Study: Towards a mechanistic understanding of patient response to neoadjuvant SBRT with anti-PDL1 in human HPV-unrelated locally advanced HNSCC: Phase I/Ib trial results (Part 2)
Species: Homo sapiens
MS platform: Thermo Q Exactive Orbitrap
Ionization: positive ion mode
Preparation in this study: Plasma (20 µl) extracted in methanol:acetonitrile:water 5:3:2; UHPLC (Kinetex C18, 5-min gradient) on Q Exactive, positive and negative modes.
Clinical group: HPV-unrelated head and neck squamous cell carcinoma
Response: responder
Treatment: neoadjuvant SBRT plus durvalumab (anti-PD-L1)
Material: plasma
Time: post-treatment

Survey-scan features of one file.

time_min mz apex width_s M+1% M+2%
2.75 140.082 2.7e4 4 - -
2.75 326.305 9.6e3 3 - -
2.75 138.066 4.7e3 3 - -
2.75 133.033 2.0e3 3 - -
2.75 400.764 1.6e3 4 - -
2.76 814.687 1.6e4 30 - -
2.76 156.991 7.0e3 42 - -
2.76 482.360 6.8e3 17 - -
2.76 697.525 6.2e3 19 - -
2.76 90.507 5.1e3 7 - -
2.76 476.274 4.5e3 3 - -
2.76 103.050 4.1e3 38 - -
2.76 836.668 3.9e3 21 - -
2.76 722.554 3.3e3 7 - -
2.76 781.052 3.2e3 7 - -
2.76 178.991 3.1e3 28 - -
2.76 140.903 2.8e3 8 - -
2.76 791.575 2.5e3 6 - -
2.76 772.618 1.9e3 4 - -
2.77 454.292 1.7e4 7 19 -
2.77 130.086 2.2e3 12 - -
2.78 79.990 1.2e4 2 - -
2.78 468.308 1.1e4 6 - -
2.78 107.070 3.5e3 9 - -
2.78 818.566 2.9e3 4 - -
2.79 151.097 2.9e3 9 - -
2.79 326.378 2.3e3 4 - -
2.79 553.389 1.8e3 3 - -
2.80 105.953 3.5e4 3 - -
2.80 337.167 1.3e4 2 - -
2.80 281.247 3.7e3 3 - -
2.80 700.572 7.4e3 6 - -
2.80 490.290 2.8e3 10 - -
2.80 531.407 2.7e3 5 - -
2.80 137.096 2.0e3 7 - -
2.80 779.604 1.7e3 6 - -
2.81 120.025 4.9e3 12 - -
2.82 480.308 1.6e4 6 33 -
2.82 207.017 1.2e4 43 - -
2.82 157.988 4.7e3 29 - -
2.82 502.290 4.3e3 5 - -
2.82 797.528 2.8e3 15 - -
2.82 754.592 2.6e3 7 - -
2.82 469.311 2.6e3 8 - -
2.83 81.045 6.0e4 2 - -
2.83 269.226 4.9e4 2 19 -
2.83 140.082 4.6e4 6 - -
2.83 98.071 1.2e4 5 - -
2.83 100.039 4.1e3 3 - -
2.83 219.976 3.2e3 17 - -
2.83 221.994 1.9e3 12 - -
2.84 215.983 1.5e4 18 - -
2.84 84.057 1.4e4 5 - -
2.84 216.981 9.0e3 33 - -
2.84 140.986 7.4e3 21 - -
2.84 227.010 3.4e3 36 - -
2.84 784.077 3.3e3 23 - -
2.84 125.000 2.4e3 13 - -
2.84 771.572 2.3e3 11 - -
2.84 182.018 2.3e3 19 - -
2.84 211.131 1.7e3 8 - -
2.84 772.617 1.6e3 5 - -
2.84 550.628 1.6e3 7 - -
2.85 544.339 1.4e5 5 29 -
2.85 105.953 3.4e4 4 - -
2.85 566.321 3.1e4 4 34 -
2.85 112.018 2.8e4 40 - -
2.85 141.983 1.9e4 63 - -
2.85 769.593 7.4e3 11 59 21
2.85 796.582 7.1e3 35 - -
2.85 224.988 3.1e3 17 - -
2.85 808.075 2.7e3 6 - -
2.85 300.633 2.1e3 4 - -
2.85 747.608 1.9e3 9 - -
2.85 125.084 1.7e3 4 - -
2.85 214.180 1.6e3 5 - -
2.86 520.339 4.3e4 5 29 -
2.86 256.263 1.6e4 2 - -
2.86 542.321 8.0e3 6 30 -
2.86 738.506 2.9e3 13 63 -
2.86 142.967 2.2e3 8 - -
2.86 624.280 2.4e3 4 - -
2.86 299.258 2.4e3 3 - -
2.86 98.079 1.9e3 7 - -
2.86 177.952 1.7e3 4 - -
2.86 483.363 1.7e3 10 - -
2.86 172.103 1.6e3 10 - -
2.87 81.045 5.2e4 2 - -
2.87 152.082 4.2e3 4 - -
2.88 673.528 2.2e3 5 - -
2.88 819.571 1.7e3 5 - -
2.89 208.015 5.6e3 35 - -
2.89 858.597 2.5e3 18 - -
2.89 112.519 2.2e3 6 - -
2.89 751.573 2.1e3 9 - -
2.90 105.953 3.9e4 4 - -
2.90 282.279 1.5e4 3 - -
2.90 729.590 1.0e4 29 - -
2.90 366.336 8.9e3 2 - -
2.90 864.521 2.9e3 8 - -
2.90 797.083 2.5e3 20 - -
2.90 820.582 2.0e3 8 - -
2.91 494.323 4.0e4 6 26 -
2.91 701.558 3.7e4 11 - -
2.91 811.666 2.2e4 30 - -
2.91 768.589 1.6e4 21 - -
2.91 792.552 8.5e3 16 70 -
2.91 833.650 5.0e3 7 44 -
2.91 508.375 4.9e3 8 - -
2.91 517.309 3.0e3 7 - -
2.91 133.033 2.6e3 16 - -
2.91 764.522 2.4e3 12 - -
2.91 252.174 2.1e3 7 - -
2.91 745.591 2.1e3 5 - -
2.91 863.512 1.6e3 8 - -
2.92 268.263 2.6e4 2 - -
2.92 132.531 1.9e4 34 - -
2.92 84.057 1.3e4 4 - -
2.92 123.941 3.2e3 3 - -
2.92 807.068 2.8e3 13 - -
2.92 771.069 2.3e3 12 - -
2.92 108.081 2.3e3 13 - -
2.93 104.107 2.1e4 2 - -
2.93 79.990 9.7e3 2 - -
2.93 139.915 9.7e3 2 - -
2.93 516.305 9.5e3 7 - -
2.93 122.924 5.8e3 9 - -
2.93 112.896 4.8e3 7 - -
2.93 218.978 3.1e3 18 - -
2.94 438.298 3.1e3 6 - -
2.94 808.075 2.8e3 9 - -
2.94 85.067 2.0e3 12 - -
2.95 140.082 4.0e4 2 - -
2.95 179.093 2.2e4 2 - -
2.95 368.352 4.3e3 4 - -
2.95 138.102 1.9e3 14 - -
2.95 133.063 1.8e3 10 - -
2.96 787.603 7.6e4 30 - -
2.96 226.180 3.7e4 2 12 -
2.96 228.196 2.6e4 3 19 -
2.96 209.153 1.4e4 2 - -
2.96 244.190 1.1e4 2 - -
2.96 174.957 9.8e3 18 - -
2.96 366.336 9.3e3 3 - -
2.96 354.336 9.2e3 2 - -
2.96 752.557 8.7e3 27 47 35
2.96 772.584 8.2e3 29 - -
2.96 742.573 6.1e3 11 - -
2.96 198.185 5.9e3 3 - -
2.96 866.540 5.3e3 7 - -
2.96 788.670 4.9e3 14 - -
2.96 797.587 4.6e3 6 55 -
2.96 778.535 4.5e3 13 - -
2.96 455.037 2.8e3 5 - -
2.96 326.378 2.2e3 9 - -
2.96 336.326 2.2e3 2 - -
2.96 793.052 2.2e3 5 - -
2.96 216.923 2.1e3 12 - -
2.96 240.232 1.9e3 5 - -
2.96 818.566 1.9e3 4 - -
2.96 822.539 1.8e3 6 - -
2.96 772.617 1.7e3 3 - -
2.97 105.953 3.8e4 3 - -
2.97 102.066 2.6e4 35 - -
2.97 148.993 4.8e3 7 - -
2.97 570.355 4.3e3 8 - -
2.97 839.513 3.1e3 9 - -
2.97 774.540 3.0e3 15 - -
2.97 162.907 2.7e3 4 - -
2.97 182.022 2.7e3 5 - -
2.97 731.541 2.5e3 12 - -
2.97 766.537 1.8e3 10 - -
2.97 248.170 1.7e3 11 - -
2.97 256.263 1.7e3 2 - -
2.97 129.958 1.7e3 6 - -
2.97 184.112 1.7e3 16 - -
2.97 80.948 9.3e4 9 - -
2.97 282.168 2.7e3 22 - -
2.97 482.324 1.8e3 4 - -
2.97 87.092 1.8e3 11 - -
2.98 71.060 1.4e4 2 - -
2.98 521.419 1.2e4 3 41 -
2.98 561.412 7.9e3 3 - -
2.98 76.039 4.7e3 14 - -
2.98 216.986 1.6e3 7 - -
2.99 81.045 1.1e5 2 - -
2.99 140.082 8.3e4 2 - -
2.99 113.071 7.7e4 2 6 -
2.99 99.055 3.4e4 2 - -
2.99 179.093 2.2e4 2 - -
2.99 163.098 2.2e4 6 - -
2.99 98.071 1.9e4 2 - -
2.99 110.071 8.7e3 2 - -
2.99 117.066 7.0e3 3 - -
2.99 85.076 5.9e3 2 - -
2.99 82.065 5.8e3 5 - -
2.99 152.082 5.5e3 3 - -
2.99 161.082 5.4e3 5 - -
2.99 87.055 5.1e3 4 - -
2.99 86.060 2.1e3 21 - -
